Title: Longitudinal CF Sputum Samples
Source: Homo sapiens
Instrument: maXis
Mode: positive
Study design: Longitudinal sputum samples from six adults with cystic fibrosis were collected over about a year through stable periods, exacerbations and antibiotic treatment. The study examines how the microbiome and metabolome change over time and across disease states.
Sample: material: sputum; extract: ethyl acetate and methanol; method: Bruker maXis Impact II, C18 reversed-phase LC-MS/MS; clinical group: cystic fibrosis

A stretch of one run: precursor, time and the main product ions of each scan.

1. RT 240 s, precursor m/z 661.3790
mz|Rel. Int.
86.0956|68
101.0685|147
136.0704|53
143.1169|277
167.0801|86
171.1121|343
172.1178|56
188.1374|56
215.1379|840
216.1459|73
217.1334|70
231.1102|56
231.1698|52
248.1356|123
270.1794|59
276.1349|96
280.1617|91
298.1773|121
299.1696|999
300.1731|244
362.2045|207
396.2305|58
401.2174|62
415.2570|199
416.2618|78
419.2430|79
446.2415|218
447.2413|84

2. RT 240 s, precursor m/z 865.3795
mz|Rel. Int.
182.0821|228
451.7422|103
519.2941|103
658.7046|115
749.8857|113
801.3838|100
833.0998|112
836.3752|104
843.8665|121
844.3992|100
850.5859|102
850.8708|104
853.1141|103
854.7304|112
856.3876|104
860.1583|102
860.6277|393
860.8734|756
861.1196|913
861.3765|999
861.6338|515
861.8931|770
862.1348|513
862.4349|194
862.9286|105
863.4142|265
863.8577|172
865.3787|789

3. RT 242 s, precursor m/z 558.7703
mz|Rel. Int.
120.0752|120
132.0965|83
157.1338|86
185.1257|136
187.1463|112
215.1414|120
227.1702|73
229.1519|304
242.1491|117
245.1880|85
284.1184|90
297.1556|74
378.7018|78
386.6830|83
388.6602|72
421.1324|72
458.7260|76
473.7157|88
474.2314|109
487.2433|99
500.7214|92
504.0316|77
509.2343|203
509.7324|123
532.8116|78
545.2805|76
550.2708|113
558.7704|999

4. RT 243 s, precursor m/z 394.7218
mz|Rel. Int.
86.0946|127
102.0527|253
120.0768|206
121.0808|67
132.0994|277
136.0770|70
145.0965|420
169.1410|65
173.0895|999
174.0936|77
175.1027|75
197.1262|405
199.1790|142
201.0826|85
201.1238|83
215.1352|198
225.1187|91
227.1690|93
241.1509|74
243.1313|416
280.1651|88
281.0807|66
302.1342|590
314.1667|137
323.1605|88
338.6760|68
364.1500|71
384.2530|71

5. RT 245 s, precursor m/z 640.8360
mz|Rel. Int.
86.0941|154
130.0634|101
132.1003|196
136.0732|87
159.0869|87
161.0891|95
219.1422|117
229.1544|302
235.1048|112
241.1619|107
263.1356|999
269.1602|102
279.1412|105
316.1456|91
323.1793|85
395.2607|133
423.6683|86
446.2440|94
455.2895|88
458.2930|109
507.8121|91
533.3168|89
579.8424|89
585.3116|120
590.6798|91
637.2680|96
638.3661|116
639.3036|199

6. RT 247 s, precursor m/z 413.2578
mz|Rel. Int.
86.0924|182
120.0780|135
120.1148|101
127.0833|114
155.0777|364
156.0835|120
184.1568|95
187.0698|90
199.1798|711
203.1383|244
211.1513|107
215.1342|130
227.1720|379
229.1842|157
256.1319|199
258.0380|101
261.0451|91
268.1637|231
284.1205|999
285.1180|98
290.8220|121
301.1537|115
325.1402|100
351.2212|120
365.6695|91
381.2468|115
397.2067|251
398.2249|115

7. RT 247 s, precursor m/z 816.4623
mz|Rel. Int.
183.1482|153
202.0770|152
228.1380|167
287.1676|219
297.1566|281
300.1682|165
315.1703|377
357.1908|175
400.2586|296
414.2096|247
428.2412|419
429.2554|195
455.2389|148
483.2295|273
501.2442|449
502.2470|182
517.2958|348
569.3350|155
586.3320|380
587.3401|230
596.3151|225
614.3184|326
685.3973|169
709.4199|173
710.3951|224
727.4097|406
799.4332|147
816.4643|999

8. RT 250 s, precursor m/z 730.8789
mz|Rel. Int.
147.1119|124
187.1438|108
202.0776|185
215.1331|166
229.1557|169
259.1021|785
260.1929|104
263.1367|124
344.2005|227
359.2608|119
372.1848|473
415.2506|377
429.2145|218
504.2811|138
571.3494|277
572.3430|192
587.3091|108
598.2880|86
615.2843|137
615.3511|138
630.3364|99
673.8558|107
700.4002|101
720.8671|100
721.8745|200
722.3677|172
728.3879|119
730.8803|999

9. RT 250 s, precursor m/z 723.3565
mz|Rel. Int.
86.0975|141
229.1153|116
229.1534|702
230.1492|84
251.1026|218
316.1499|999
317.1521|148
386.2072|88
401.2356|228
425.7730|270
429.2298|737
430.2383|94
509.8199|283
510.3110|121
510.3479|81
510.8165|185
539.2720|119
542.2642|280
550.2492|113
598.3149|178
598.8195|80
609.8516|122
663.8168|103
714.8481|106
715.3611|123
720.7122|93
721.4047|107
723.3574|317

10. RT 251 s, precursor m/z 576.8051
mz|Rel. Int.
120.0791|495
121.0833|100
129.1010|28
173.1257|30
201.1239|61
214.1192|65
219.1482|999
220.1517|148
229.1531|49
230.0735|98
245.1271|65
247.1428|444
288.2002|78
300.1581|91
301.1566|28
329.1484|49
343.1600|71
361.1855|70
362.2029|61
397.2058|55
417.2455|92
445.2232|39
451.2336|51
454.2380|33
476.2155|134
564.3149|243
565.3200|130
576.8011|345

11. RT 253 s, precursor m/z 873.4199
mz|Rel. Int.
187.1108|90
256.1647|93
388.0975|302
473.1904|200
474.1921|76
501.1834|474
502.1790|168
572.2177|804
573.2216|334
639.8930|75
643.2572|999
644.2570|159
644.2835|161
645.2635|72
756.3446|243
757.3417|149
806.3585|93
837.9380|73
839.5876|72
847.6791|74
855.4298|89
859.8690|171
862.8439|84
863.3872|88
865.6459|79
870.1263|75
870.6056|112
870.8676|94

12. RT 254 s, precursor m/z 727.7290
mz|Rel. Int.
120.0765|38
132.0995|47
136.0762|49
143.1152|66
187.1426|999
188.1467|56
189.1421|28
199.0799|26
215.1391|515
216.1390|51
330.1671|88
331.1364|33
371.2394|37
377.1437|77
378.1453|64
484.3344|31
490.2388|58
573.2731|35
591.2745|65
592.8585|55
605.2917|25
612.4343|26
657.3805|41
694.3779|34
705.3600|27
721.3821|28
721.7267|69
727.7241|262

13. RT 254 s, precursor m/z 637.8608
mz|Rel. Int.
120.0797|194
187.0713|100
215.1403|130
219.1499|685
227.0995|153
243.1364|199
247.1432|999
261.1607|258
329.1817|115
442.2199|97
456.2451|179
460.2419|218
489.2831|147
505.7913|127
515.2930|107
529.7869|100
534.7871|102
543.8023|416
544.2972|185
544.7979|113
545.3099|127
573.3363|521
574.2401|101
574.3372|153
579.3188|192
579.8096|125
598.3146|145
637.8655|831

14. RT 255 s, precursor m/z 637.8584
mz|Rel. Int.
120.0784|115
187.0714|196
201.1245|153
215.1450|142
219.1478|515
233.1623|107
243.1346|173
247.1451|999
267.1050|106
295.1693|106
304.1540|121
360.2255|116
425.2184|110
439.2086|139
460.2454|298
489.2649|105
514.7859|135
515.2905|155
543.7986|155
544.2996|102
565.3145|226
570.3232|123
573.3296|341
574.3304|140
579.3163|319
579.8123|216
603.3200|102
637.8524|860

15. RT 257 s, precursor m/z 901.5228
mz|Rel. Int.
199.1774|78
215.1375|139
227.1741|64
243.1290|120
286.1822|115
302.1317|60
314.1779|121
356.2130|121
415.2194|476
416.2220|226
462.2056|56
487.3139|109
500.3023|68
510.2969|103
528.3018|750
529.3034|90
613.3829|102
623.3724|156
639.3300|92
641.3843|458
642.3800|55
657.3432|254
752.4287|111
770.4250|295
771.4299|143
775.7412|57
883.5029|69
901.5229|999

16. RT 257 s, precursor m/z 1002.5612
mz|Rel. Int.
159.0891|77
227.1811|61
229.1499|85
229.1746|74
374.1939|71
383.2413|63
428.2538|148
429.2489|73
486.2703|137
517.2937|194
543.3014|94
600.3088|95
630.3963|103
669.3361|159
754.4509|92
765.4072|85
772.4318|92
782.4222|519
783.4155|232
800.4357|294
801.4301|88
816.4535|69
817.4482|71
895.4980|106
913.5157|168
914.5120|146
944.0017|94
1002.5576|999

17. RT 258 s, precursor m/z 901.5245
mz|Rel. Int.
215.1336|147
227.1712|84
243.1295|87
261.1593|99
302.1299|100
314.1669|93
387.2135|166
397.2054|87
415.2185|547
416.2188|118
469.3267|86
487.3042|88
501.3133|85
510.2920|160
528.3006|895
529.3073|151
530.3035|127
613.3851|89
623.3665|93
641.3901|460
642.3877|145
657.3426|163
742.4354|103
742.4755|83
770.4268|372
771.4222|154
883.5192|107
901.5278|999

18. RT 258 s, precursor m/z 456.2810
mz|Rel. Int.
86.0920|85
101.0796|78
173.1276|515
173.1717|87
174.1287|91
183.1448|87
201.1238|94
202.1181|85
227.1676|109
229.1540|999
230.1545|165
242.1503|361
243.1472|87
257.1204|158
258.1216|105
263.1302|103
279.1683|115
291.1257|95
314.1965|117
316.1341|94
370.2083|351
373.8015|89
380.1328|87
382.2795|80
383.2353|79
442.2705|89
442.3027|89
443.2610|79

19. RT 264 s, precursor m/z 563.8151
mz|Rel. Int.
110.0704|481
118.0825|550
155.1228|195
173.0918|199
173.1259|454
185.0925|280
197.1304|199
201.1220|269
202.0803|323
229.1461|218
235.0907|195
249.1152|229
254.1639|314
294.1431|366
302.1697|220
312.1534|999
351.7018|270
352.2055|210
379.2379|473
398.2453|327
401.2349|372
407.2220|349
408.2572|332
425.2445|447
449.2385|195
498.2727|205
508.2240|208
559.2975|248

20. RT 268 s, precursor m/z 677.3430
mz|Rel. Int.
120.0793|547
174.0864|357
202.0815|573
207.1113|77
219.1480|125
235.1066|75
288.2039|110
303.1436|70
304.1295|72
321.1570|154
331.1374|427
332.1287|144
334.1745|93
349.1487|890
350.1504|141
417.2454|220
420.2319|70
448.2169|195
564.3137|408
565.3130|160
576.8049|180
577.3056|74
612.2906|85
620.3177|88
668.3336|145
668.8339|102
669.3348|80
677.3410|999

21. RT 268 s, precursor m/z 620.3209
mz|Rel. Int.
120.0775|95
130.1051|49
162.0899|60
207.1119|986
208.1108|57
214.1177|79
229.1185|62
230.0717|94
235.1055|999
236.1108|138
245.1246|53
288.1955|95
329.1482|97
334.1760|133
403.1976|53
413.9886|51
417.2406|166
437.7295|69
459.2151|53
503.2659|138
504.2778|55
532.2406|66
546.2092|71
554.7844|69
555.2649|61
564.3142|480
565.3173|181
620.3177|318

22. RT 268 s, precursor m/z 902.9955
mz|Rel. Int.
202.1255|45
281.1423|38
342.2033|131
343.1978|48
344.1649|37
441.2664|91
442.2704|42
477.2696|217
489.2708|44
560.3314|43
588.3398|187
589.3339|48
633.3819|121
634.3917|49
637.3585|36
677.8468|81
684.3626|63
720.3893|37
720.7557|34
783.5470|34
796.9039|39
817.5277|36
843.4590|105
884.9394|35
890.3842|35
894.0045|46
900.9052|35
902.9937|999

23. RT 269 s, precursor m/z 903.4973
mz|Rel. Int.
203.1061|53
310.2113|50
342.1980|107
413.2717|66
441.2785|172
469.7639|50
477.2685|300
478.2740|80
560.3555|95
580.4597|50
588.3324|252
589.3425|117
678.3458|58
682.8815|56
686.3995|54
753.2415|69
771.7118|58
781.6328|52
814.2349|58
816.6686|56
836.7471|65
843.4720|77
844.4664|76
867.3067|53
899.9794|69
900.4181|74
901.8709|52
903.5017|999

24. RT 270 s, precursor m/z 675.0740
mz|Rel. Int.
86.0949|253
120.0819|413
174.0844|561
202.0790|571
203.0878|235
219.1487|157
229.1137|215
303.2014|151
321.1530|330
331.1386|180
334.1808|147
342.1966|167
349.1508|999
350.1556|217
417.2450|225
420.2195|132
448.2188|436
449.2174|225
563.2480|162
564.3125|591
576.8054|362
612.8004|189
620.3250|138
636.0485|181
643.4053|256
668.3300|164
668.8253|149
672.3863|187

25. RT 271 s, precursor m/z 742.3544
mz|Rel. Int.
70.0834|281
187.1073|404
200.1075|285
336.1147|255
463.2469|265
482.2621|237
507.0139|277
511.2696|285
593.4023|233
609.3676|239
620.8270|257
625.8144|231
626.0957|263
630.6713|285
660.8450|235
676.7103|227
685.6643|225
694.3061|235
696.3172|275
722.5238|219
722.7548|263
723.7372|231
734.8522|302
738.9304|221
738.9802|255
739.0944|229
739.3620|233
742.3533|999

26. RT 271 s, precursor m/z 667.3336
mz|Rel. Int.
136.0748|172
173.1275|999
174.1317|156
187.1117|83
201.1213|567
213.0837|135
231.1675|100
260.1953|88
263.0996|126
295.1717|88
428.2857|280
442.2623|161
443.2646|141
444.2545|93
458.2461|110
488.7338|88
489.2627|83
498.2668|87
540.2885|101
585.3221|95
589.2958|101
591.3426|317
592.3539|169
593.3510|100
619.2981|91
631.3542|84
645.3337|85
665.3757|226

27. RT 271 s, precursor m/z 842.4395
mz|Rel. Int.
229.1526|82
276.1296|140
389.2195|77
390.2283|79
616.2989|55
622.3364|55
655.3174|53
671.3494|47
680.3395|56
682.8699|47
683.1524|55
689.3755|48
703.3434|68
707.6919|55
723.3601|49
732.9991|51
742.5598|53
750.8448|52
751.3857|114
759.9025|145
760.3950|138
761.3851|60
764.3877|48
834.9485|83
835.4060|95
840.1021|59
840.4653|86
842.4390|999

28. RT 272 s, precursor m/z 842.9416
mz|Rel. Int.
86.0987|89
129.0978|100
165.1015|99
175.0876|99
185.1716|100
229.1500|164
245.1249|106
248.1483|90
276.1419|105
389.2135|284
551.9810|109
645.7516|92
665.3621|129
688.8904|88
694.8610|92
703.8611|108
704.8801|264
705.9939|87
714.7657|92
751.3257|96
759.9122|91
760.3971|241
760.9069|122
790.1258|114
839.4838|127
839.7940|113
840.4601|141
842.9470|999

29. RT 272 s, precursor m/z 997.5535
mz|Rel. Int.
243.1280|69
283.1129|63
423.2700|73
439.1777|77
493.2659|80
657.2582|69
708.8759|61
712.9061|58
752.3257|63
788.1013|88
809.3839|63
810.2789|57
815.3491|91
819.0583|76
834.4800|73
846.7746|71
868.8842|110
878.3032|68
882.7010|66
924.4053|109
929.7745|62
967.1118|89
983.0279|67
986.4128|66
993.5408|61
994.4611|67
996.0370|68
997.5552|999

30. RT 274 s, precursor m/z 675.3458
mz|Rel. Int.
120.0811|247
173.1271|150
182.1027|115
185.1635|136
201.1209|151
209.0529|105
263.1375|999
264.1379|129
302.1725|140
345.1659|98
415.2042|144
427.2141|200
427.2675|101
457.2818|99
469.7624|102
524.7697|108
535.1174|97
549.3326|111
579.2904|97
655.3428|97
656.8867|115
665.6415|100
669.4963|130
671.9317|177
672.2890|176
672.7079|146
672.9026|105
673.3627|99

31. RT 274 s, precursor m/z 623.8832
mz|Rel. Int.
86.0950|33
129.1007|28
157.0964|30
157.1289|46
159.0892|27
185.0948|26
187.1419|166
199.1779|28
200.1836|47
201.1178|26
215.1397|83
247.1123|123
248.1115|45
283.1407|32
294.1827|42
416.7001|25
435.0561|26
454.2287|28
464.2094|29
487.7678|28
509.7268|31
513.9670|27
544.3354|32
555.1349|29
558.0165|26
606.2863|26
619.6180|37
622.0288|999

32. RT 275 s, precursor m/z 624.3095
mz|Rel. Int.
104.0486|48
120.0800|116
158.1741|42
185.1626|57
187.1418|56
207.1108|48
213.1554|48
215.1383|70
247.1082|376
248.1195|51
286.6825|41
315.1368|38
328.1930|64
361.1964|48
396.1672|47
414.1787|42
485.1145|50
508.2220|43
510.8842|39
539.6092|54
539.9927|65
561.2634|48
570.8806|61
591.6629|41
619.6359|42
620.7935|56
622.0288|999
624.3116|103

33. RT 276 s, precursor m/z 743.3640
mz|Rel. Int.
104.0505|100
201.0697|219
207.1111|135
218.0959|82
229.0590|176
246.0883|491
247.0957|185
288.2015|234
305.1209|142
333.1201|568
334.1365|86
417.2431|196
435.1752|89
462.1806|183
463.1770|158
480.1931|193
481.1948|89
551.2503|96
564.3123|251
565.3064|147
579.2612|176
677.3350|132
677.3959|81
707.3574|81
733.8629|94
734.3580|116
734.8578|147
743.3672|999

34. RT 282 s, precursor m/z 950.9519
mz|Rel. Int.
207.0923|85
306.1289|82
329.1362|82
333.1342|95
363.1460|132
462.6909|96
579.3304|71
613.0377|76
719.2396|90
755.8749|68
772.6277|71
790.3663|64
792.0406|67
795.0530|69
812.6040|62
861.6482|107
862.4189|63
862.9050|61
897.9221|120
902.4274|62
929.6914|95
940.0333|104
947.0551|62
947.2442|71
947.4122|97
948.4720|107
948.5553|64
950.9507|999

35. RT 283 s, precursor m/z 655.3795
mz|Rel. Int.
212.1020|300
227.1766|150
228.1343|102
231.1666|183
246.0900|286
325.1885|382
326.2405|131
341.2112|106
345.1660|192
359.1702|972
360.1714|174
440.2858|226
442.2679|999
443.2684|194
444.2599|231
455.2276|192
458.2367|339
472.2547|690
473.2628|187
474.2604|154
485.2634|114
509.2718|166
526.3054|149
543.3324|185
555.3514|121
571.3241|905
572.3369|162
622.3513|276

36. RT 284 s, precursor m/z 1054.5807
mz|Rel. Int.
242.1461|47
288.0474|44
327.1253|47
327.1806|43
355.2326|71
356.2343|57
419.2294|79
484.2785|57
518.2997|340
519.2978|126
537.2838|48
604.3959|47
631.3748|199
631.4362|61
632.3829|105
647.3474|112
661.3530|68
713.7947|45
760.4315|261
761.4260|207
895.4847|51
923.4872|228
924.4901|122
962.4738|45
1018.9554|48
1036.5970|65
1047.8990|52
1054.5753|999

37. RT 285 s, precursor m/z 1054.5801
mz|Rel. Int.
86.0941|73
120.0783|63
191.0088|68
201.1229|67
355.2317|116
405.2053|91
407.2015|64
419.2428|75
490.3029|121
518.2940|290
519.2982|249
520.2803|99
603.3914|94
631.3766|388
632.3721|86
636.3565|84
647.3527|66
648.3430|87
719.5725|63
760.4168|508
761.4407|106
762.4294|123
805.4725|69
807.7039|91
923.5009|239
924.4866|183
1037.5767|99
1054.5762|999

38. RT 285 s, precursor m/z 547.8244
mz|Rel. Int.
143.0504|64
155.0781|76
173.1359|66
195.0563|67
197.9606|73
219.0982|65
229.1557|999
230.1591|117
243.1225|69
309.1520|67
320.1611|71
337.0003|77
342.2618|89
369.2015|69
383.2478|73
409.6899|73
411.6929|68
447.2041|63
457.0280|66
468.2558|96
484.2586|84
495.2326|63
500.2877|98
522.9592|64
525.3053|64
529.7466|63
540.8294|100
545.8119|83

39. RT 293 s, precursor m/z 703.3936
mz|Rel. Int.
132.1028|165
184.0714|109
185.1647|187
202.0799|119
218.1136|117
229.1552|999
230.1563|162
243.1305|291
261.1445|291
320.1864|100
342.2080|146
345.1566|113
356.2140|154
373.1876|142
374.2284|127
375.2268|135
510.2872|201
516.7628|121
573.8204|159
591.5960|134
613.2692|102
616.3463|114
630.2549|119
644.0105|190
657.3411|162
664.3026|100
689.0922|149
701.7093|100

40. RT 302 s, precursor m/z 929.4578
mz|Rel. Int.
188.1117|42
274.1640|35
345.1966|59
369.1967|38
374.2029|39
507.0251|43
618.2720|41
672.8758|32
686.9592|37
705.3298|72
738.9134|32
765.4524|37
771.8206|32
779.8301|36
782.0446|36
788.0493|33
849.5094|54
861.2357|58
911.7066|39
911.9136|36
915.3475|46
920.9494|40
924.6675|37
925.3002|32
925.9803|86
926.5007|35
926.9948|40
929.4492|999

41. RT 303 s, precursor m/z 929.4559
mz|Rel. Int.
173.1271|84
175.0961|113
203.0932|82
260.1019|88
288.1995|135
300.1961|95
368.1772|86
391.1442|134
429.2443|84
434.2075|93
545.5507|107
564.3282|145
596.3753|117
665.7736|102
670.6926|92
675.1736|131
790.9686|83
837.7841|90
906.4716|158
911.4350|122
926.5023|109
926.8870|94
926.9838|151
927.1154|96
927.5040|89
927.5562|98
927.9530|115
929.4469|999

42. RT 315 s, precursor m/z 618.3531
mz|Rel. Int.
121.0902|389
185.1648|999
191.0868|394
213.1641|793
231.1836|403
233.0738|423
233.1573|538
257.1658|380
268.1423|451
277.1616|437
279.1117|384
300.1140|538
390.1710|389
415.2113|418
415.6857|442
425.6746|432
437.7164|687
469.7545|442
473.0851|581
484.9815|476
503.2695|778
517.0140|399
552.8000|461
580.6205|523
581.5490|591
606.7897|716
609.8281|504
616.3562|471

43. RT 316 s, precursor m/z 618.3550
mz|Rel. Int.
132.1010|510
139.0725|220
159.0887|291
179.1006|174
185.1654|238
195.0891|167
227.1736|235
231.1686|999
233.1772|195
234.1205|432
243.1381|210
289.0030|183
344.2732|213
382.0591|178
390.1983|368
404.1102|181
408.1031|164
422.2002|201
441.3250|165
477.9818|176
501.2319|220
503.2750|357
525.5024|165
529.9916|188
544.2839|178
553.7675|254
576.9353|212
582.3199|188

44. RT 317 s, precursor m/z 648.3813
mz|Rel. Int.
86.0937|106
87.0970|65
129.0996|71
172.1046|71
215.1371|71
217.1440|77
229.1546|999
230.1569|182
238.0925|67
315.1819|89
316.1635|74
357.1729|210
412.1033|63
414.7241|81
429.1048|64
430.1047|77
430.2833|63
442.2582|132
451.1122|148
469.1384|122
485.2706|71
506.3036|72
517.2441|81
570.3931|72
583.3557|95
598.3682|151
645.1494|171
646.1573|280

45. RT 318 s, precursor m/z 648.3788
mz|Rel. Int.
106.0472|103
159.1087|129
160.0969|110
229.1534|999
230.1586|111
288.1704|111
315.1636|332
357.1704|125
365.2368|108
383.6905|102
411.0937|272
412.1218|113
428.2560|119
451.1113|127
464.2946|126
467.2610|95
468.2556|96
485.2774|152
514.7864|159
527.2979|114
539.2828|125
574.5648|127
598.3395|109
623.3749|113
637.3561|113
640.3603|214
645.1542|581
646.1489|462

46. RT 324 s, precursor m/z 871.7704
mz|Rel. Int.
163.0761|42
175.0907|65
203.0844|100
260.1059|150
261.1067|83
302.1537|59
345.1942|260
347.1925|67
373.1875|435
428.2391|45
472.8170|42
476.2327|43
504.2337|162
506.2292|43
586.8675|48
601.2465|47
618.2603|80
660.3553|111
703.3770|64
704.3646|48
706.3051|51
750.3721|43
804.0776|59
804.4124|101
831.9220|88
852.3804|48
869.2362|51
871.7733|999

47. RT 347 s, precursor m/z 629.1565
mz|Rel. Int.
129.0992|21
131.0660|21
159.0863|26
197.0369|60
201.1233|21
315.1292|29
339.2851|23
343.1258|30
392.1917|23
431.1167|32
433.1144|20
435.1126|62
453.1261|999
454.1294|210
473.4399|23
499.1621|20
531.1378|31
583.1541|26
611.1607|64
629.1547|118

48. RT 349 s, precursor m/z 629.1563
mz|Rel. Int.
115.0880|80
120.0813|60
131.0440|63
164.9174|54
167.0342|52
185.1275|57
197.0408|120
200.0804|69
245.1427|72
246.1583|57
254.1219|53
305.1703|53
431.1191|67
432.1212|53
435.1117|595
436.1219|213
451.2669|50
453.1248|999
454.1244|287
480.2463|55
488.0386|60
496.1346|62
507.2228|108
531.1526|113
549.1548|58
611.1545|220
627.2549|102
629.1572|711

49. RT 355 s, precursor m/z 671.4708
mz|Rel. Int.
84.0802|95
129.1011|746
186.1237|999
187.1251|110
197.1626|79
198.1934|43
242.1909|61
243.1406|55
268.2334|45
281.2030|42
282.2778|82
307.2359|40
331.2051|42
343.2337|53
353.1722|47
367.1500|40
404.2505|73
404.2867|40
435.3330|88
437.2091|47
453.3403|197
454.3570|61
538.4415|45
548.4277|69
566.4243|439
567.4282|99
568.4480|73
671.4716|654

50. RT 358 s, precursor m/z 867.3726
mz|Rel. Int.
86.0945|55
130.0836|50
172.9935|54
184.0790|46
209.0725|49
245.1865|46
321.0481|61
346.1775|45
433.7480|46
437.1982|123
438.1930|62
451.2030|51
453.1676|999
453.2653|60
454.1677|199
455.1749|58
469.7524|56
603.5375|56
604.5367|79
605.5632|170
607.5558|62
617.8464|58
771.4575|61
790.0232|41
803.0998|47
822.0137|44
829.5867|41
844.6367|49

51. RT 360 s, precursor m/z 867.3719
mz|Rel. Int.
119.0860|75
159.1093|120
201.1260|100
263.1544|88
340.2015|88
342.3145|97
431.2014|96
437.1913|330
438.1949|120
439.2032|77
452.2558|78
453.1679|999
454.1697|317
455.1629|89
477.1884|75
536.2862|90
578.1644|76
603.5302|161
604.5244|84
605.5485|371
606.5489|248
611.5176|80
629.2762|76
665.4020|87
679.5916|77
696.3835|90
761.1434|93
820.3898|87
